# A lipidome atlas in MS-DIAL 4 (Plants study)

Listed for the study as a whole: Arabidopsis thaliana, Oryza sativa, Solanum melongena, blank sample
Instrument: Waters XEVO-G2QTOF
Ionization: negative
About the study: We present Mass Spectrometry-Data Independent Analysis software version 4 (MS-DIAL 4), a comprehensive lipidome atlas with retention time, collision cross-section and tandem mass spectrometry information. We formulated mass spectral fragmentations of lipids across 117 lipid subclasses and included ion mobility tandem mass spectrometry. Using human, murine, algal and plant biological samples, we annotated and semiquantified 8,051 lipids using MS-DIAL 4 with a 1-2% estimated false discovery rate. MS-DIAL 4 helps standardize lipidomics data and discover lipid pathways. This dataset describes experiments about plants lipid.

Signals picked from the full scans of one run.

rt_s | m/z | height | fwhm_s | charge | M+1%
17 | 893.2431 | 4.0e2 | 8 | - | -
17 | 174.9557 | 2.5e2 | 9 | - | -
20 | 924.2524 | 3.7e2 | 4 | - | -
20 | 727.2373 | 3.7e2 | 4 | - | -
20 | 159.9743 | 2.9e2 | 8 | - | -
21 | 523.1256 | 4.6e2 | 6 | - | -
21 | 589.1390 | 4.3e2 | 7 | - | -
21 | 609.1582 | 3.6e2 | 11 | - | -
21 | 657.1169 | 3.3e2 | 5 | - | -
22 | 328.0589 | 4.1e2 | 8 | - | -
22 | 187.9401 | 3.2e2 | 6 | - | -
22 | 701.1871 | 3.2e2 | 4 | - | -
22 | 163.0408 | 6.2e2 | 6 | - | -
22 | 298.9985 | 2.8e2 | 5 | - | -
23 | 231.9273 | 3.9e2 | 3 | - | -
23 | 255.8224 | 3.0e2 | 4 | - | -
23 | 144.8801 | 5.0e2 | 5 | - | -
23 | 210.9524 | 4.0e2 | 5 | - | -
24 | 269.0452 | 5.1e2 | 7 | - | -
24 | 341.0514 | 5.3e2 | 2 | - | -
24 | 249.9799 | 4.4e2 | 3 | - | -
24 | 180.9723 | 3.7e2 | 2 | - | -
24 | 209.1158 | 3.4e2 | 2 | - | -
24 | 239.9039 | 3.3e2 | 4 | - | -
24 | 137.0095 | 3.2e2 | 2 | - | -
24 | 136.9113 | 3.0e2 | 3 | - | -
25 | 146.9386 | 6.5e2 | 5 | - | -
25 | 180.9230 | 4.9e2 | 2 | - | -
25 | 145.9286 | 4.3e2 | 9 | - | -
25 | 229.8774 | 3.2e2 | 3 | - | -
25 | 102.9487 | 2.9e2 | 4 | - | -
25 | 180.9006 | 2.9e2 | 4 | - | -
25 | 323.9952 | 4.0e2 | 2 | - | -
25 | 132.8688 | 4.0e2 | 3 | - | -
26 | 187.8583 | 4.4e2 | 3 | - | -
26 | 313.9703 | 3.7e2 | 4 | - | -
26 | 215.8691 | 4.7e2 | 2 | - | -
26 | 124.0521 | 3.0e2 | 20 | - | -
26 | 699.1641 | 4.1e2 | 3 | - | -
26 | 579.1345 | 3.4e2 | 3 | - | -
26 | 135.9019 | 2.6e2 | 5 | - | -
26 | 299.0034 | 4.4e2 | 5 | - | -
27 | 214.1521 | 2.6e2 | 2 | - | -
28 | 229.8764 | 3.8e2 | 6 | - | -
28 | 322.7121 | 3.4e2 | 2 | - | -
28 | 263.8895 | 3.7e2 | 1 | - | -
28 | 162.8421 | 3.1e2 | 4 | - | -
28 | 116.9283 | 2.5e2 | 6 | - | -
28 | 127.8711 | 3.4e2 | 6 | - | -
28 | 207.8381 | 4.2e2 | 2 | - | -
28 | 129.9369 | 3.3e2 | 5 | - | -
28 | 299.8686 | 3.0e2 | 3 | - | -
29 | 257.8165 | 7.0e2 | 3 | - | -
29 | 261.8921 | 5.5e2 | 4 | - | -
29 | 144.8833 | 2.8e2 | 2 | - | -
29 | 119.9060 | 3.5e2 | 2 | - | -
29 | 305.9350 | 3.7e2 | 1 | - | -
29 | 231.9339 | 2.8e2 | 2 | - | -
30 | 200.8585 | 2.9e2 | 4 | - | -
30 | 148.0531 | 2.6e2 | 2 | - | -
30 | 205.8412 | 2.4e2 | 5 | - | -
30 | 357.8815 | 2.9e2 | 2 | - | -
30 | 187.9430 | 2.6e2 | 3 | - | -
30 | 223.8396 | 2.6e2 | 2 | - | -
30 | 107.0259 | 2.5e2 | 2 | - | -
31 | 215.8666 | 3.3e2 | 2 | - | -
31 | 197.8103 | 3.0e2 | 5 | - | -
31 | 160.8430 | 2.9e2 | 2 | - | -
31 | 297.8697 | 2.7e2 | 3 | - | -
31 | 543.3135 | 2.7e2 | 2 | - | -
31 | 178.9761 | 4.9e2 | 3 | - | -
32 | 322.7153 | 6.1e2 | 6 | - | -
32 | 159.9792 | 2.9e2 | 2 | - | -
32 | 329.0721 | 4.9e2 | 3 | - | -
32 | 101.9357 | 4.9e2 | 2 | - | -
32 | 144.8857 | 2.4e2 | 2 | - | -
33 | 123.0572 | 3.4e2 | 2 | - | -
33 | 187.8598 | 2.9e2 | 2 | - | -
33 | 215.8711 | 3.0e2 | 2 | - | -
33 | 299.8692 | 2.4e2 | 2 | - | -
33 | 125.8723 | 4.4e2 | 4 | - | -
33 | 134.0370 | 3.0e2 | 3 | - | -
34 | 341.0513 | 3.9e2 | 2 | - | -
34 | 223.8394 | 2.7e2 | 4 | - | -
34 | 341.9100 | 2.5e2 | 2 | - | -
34 | 139.0525 | 2.4e2 | 1 | - | -
34 | 256.9516 | 5.2e2 | 4 | - | -
35 | 142.8807 | 3.5e2 | 5 | - | -
35 | 178.9781 | 6.6e2 | 2 | - | -
35 | 305.9393 | 3.3e2 | 2 | - | -
35 | 159.9803 | 2.6e2 | 2 | - | -
35 | 320.7096 | 3.7e2 | 3 | - | -
35 | 144.8811 | 3.4e2 | 3 | - | -
35 | 259.8164 | 3.4e2 | 2 | - | -
36 | 125.8724 | 3.1e2 | 3 | - | -
36 | 303.9416 | 4.6e2 | 5 | - | -
36 | 106.0412 | 2.5e2 | 2 | - | -
36 | 313.9664 | 2.5e2 | 3 | - | -
36 | 341.0473 | 5.7e2 | 1 | - | -
36 | 324.7090 | 2.4e2 | 5 | - | -
37 | 261.8954 | 4.6e2 | 4 | - | -
37 | 187.8620 | 3.3e2 | 6 | - | -
37 | 195.8100 | 2.9e2 | 5 | - | -
37 | 231.9279 | 2.5e2 | 1 | - | -
37 | 123.0566 | 2.7e2 | 1 | - | -
38 | 320.7214 | 3.7e2 | 3 | - | -
38 | 205.8408 | 3.4e2 | 3 | - | -
38 | 160.8417 | 3.3e2 | 6 | - | -
38 | 101.9331 | 3.1e2 | 3 | - | -
38 | 217.8643 | 2.7e2 | 2 | - | -
38 | 162.8401 | 3.3e2 | 12 | - | -
39 | 197.8080 | 3.1e2 | 4 | - | -
39 | 148.0492 | 2.4e2 | 6 | - | -
40 | 134.8919 | 3.3e2 | 1 | - | -
40 | 134.0370 | 2.9e2 | 3 | - | -
40 | 101.9360 | 2.8e2 | 2 | - | -
40 | 142.8801 | 2.9e2 | 2 | - | -
40 | 263.8879 | 2.5e2 | 3 | - | -
40 | 313.9656 | 4.2e2 | 1 | - | -
40 | 207.8332 | 3.0e2 | 3 | - | -
40 | 229.8716 | 3.0e2 | 3 | - | -
41 | 322.7188 | 3.7e2 | 4 | - | -
41 | 249.9756 | 2.6e2 | 1 | - | -
41 | 235.9222 | 2.5e2 | 2 | - | -
41 | 187.9404 | 2.9e2 | 3 | - | -
42 | 320.7190 | 4.6e2 | 6 | - | -
42 | 322.7116 | 4.4e2 | 3 | - | -
42 | 259.8183 | 2.5e2 | 3 | - | -
42 | 215.8698 | 3.8e2 | 3 | - | -
42 | 205.8392 | 3.7e2 | 3 | - | -
42 | 315.8344 | 2.8e2 | 1 | - | -
42 | 341.9132 | 2.9e2 | 4 | - | -
42 | 339.9161 | 2.7e2 | 4 | - | -
42 | 144.8810 | 4.8e2 | 1 | - | -
42 | 125.8730 | 4.3e2 | 3 | - | -
42 | 299.8663 | 2.9e2 | 2 | - | -
42 | 101.9320 | 2.8e2 | 4 | - | -
42 | 197.8063 | 2.7e2 | 1 | - | -
42 | 195.8110 | 2.4e2 | 3 | - | -
43 | 298.9995 | 3.1e2 | 2 | - | -
43 | 106.0424 | 3.0e2 | 1 | - | -
43 | 217.8553 | 2.9e2 | 2 | - | -
44 | 106.0367 | 3.4e2 | 2 | - | -
44 | 124.0523 | 3.7e2 | 3 | - | -
44 | 223.8404 | 3.5e2 | 2 | - | -
44 | 129.9361 | 3.3e2 | 3 | - | -
44 | 101.9347 | 2.5e2 | 1 | - | -
45 | 137.0116 | 3.3e2 | 1 | - | -
45 | 102.9494 | 2.8e2 | 2 | - | -
45 | 205.8411 | 4.2e2 | 2 | - | -
45 | 178.9842 | 3.2e2 | 2 | - | -
45 | 116.9284 | 2.8e2 | 5 | - | -
45 | 182.8374 | 2.7e2 | 2 | - | -
46 | 256.9579 | 4.3e2 | 3 | - | -
46 | 146.9410 | 3.4e2 | 2 | - | -
46 | 161.8508 | 2.6e2 | 3 | - | -
46 | 320.7193 | 4.8e2 | 2 | - | -
47 | 221.8438 | 6.9e2 | 1 | - | -
47 | 261.8929 | 4.3e2 | 6 | - | -
47 | 187.8596 | 2.7e2 | 2 | - | -
47 | 341.0458 | 5.9e2 | 4 | - | -
47 | 145.9309 | 3.5e2 | 2 | - | -
47 | 231.9288 | 2.9e2 | 2 | - | -
47 | 197.8083 | 2.5e2 | 4 | - | -
48 | 160.8414 | 4.0e2 | 2 | - | -
48 | 229.8742 | 3.5e2 | 6 | - | -
48 | 210.9474 | 6.4e2 | 5 | - | -
48 | 256.9560 | 6.0e2 | 1 | - | -
48 | 106.0408 | 2.9e2 | 5 | - | -
48 | 205.8429 | 3.1e2 | 2 | - | -
49 | 215.8710 | 4.2e2 | 3 | - | -
49 | 195.8083 | 2.8e2 | 4 | - | -
49 | 136.0525 | 2.7e2 | 2 | - | -
49 | 207.8372 | 3.9e2 | 8 | - | -
49 | 303.9385 | 3.8e2 | 5 | - | -
50 | 221.8408 | 7.1e2 | 3 | - | -
50 | 322.7165 | 5.9e2 | 7 | - | -
50 | 137.0080 | 5.5e2 | 1 | - | -
50 | 324.7154 | 3.6e2 | 4 | - | -
50 | 298.9995 | 2.7e2 | 2 | - | -
50 | 178.9780 | 6.3e2 | 6 | - | -
50 | 313.9703 | 2.7e2 | 2 | - | -
51 | 125.8739 | 5.7e2 | 2 | - | -
51 | 320.7142 | 4.8e2 | 3 | - | -
51 | 136.0505 | 2.9e2 | 2 | - | -
51 | 249.9731 | 2.8e2 | 3 | - | -
51 | 116.9258 | 2.7e2 | 3 | - | -
51 | 228.9567 | 2.6e2 | 3 | - | -
51 | 123.0551 | 2.4e2 | 2 | - | -
51 | 205.8384 | 3.5e2 | 7 | - | -
51 | 144.8807 | 3.3e2 | 4 | - | -
51 | 217.8682 | 2.8e2 | 2 | - | -
51 | 190.9308 | 2.6e2 | 3 | - | -
51 | 263.8910 | 2.6e2 | 5 | - | -
51 | 187.8654 | 4.2e2 | 2 | - | -
52 | 256.9573 | 4.9e2 | 2 | - | -
52 | 127.8730 | 3.1e2 | 2 | - | -
52 | 145.9291 | 2.8e2 | 4 | - | -
52 | 162.8378 | 2.7e2 | 2 | - | -
53 | 207.8346 | 3.2e2 | 2 | - | -
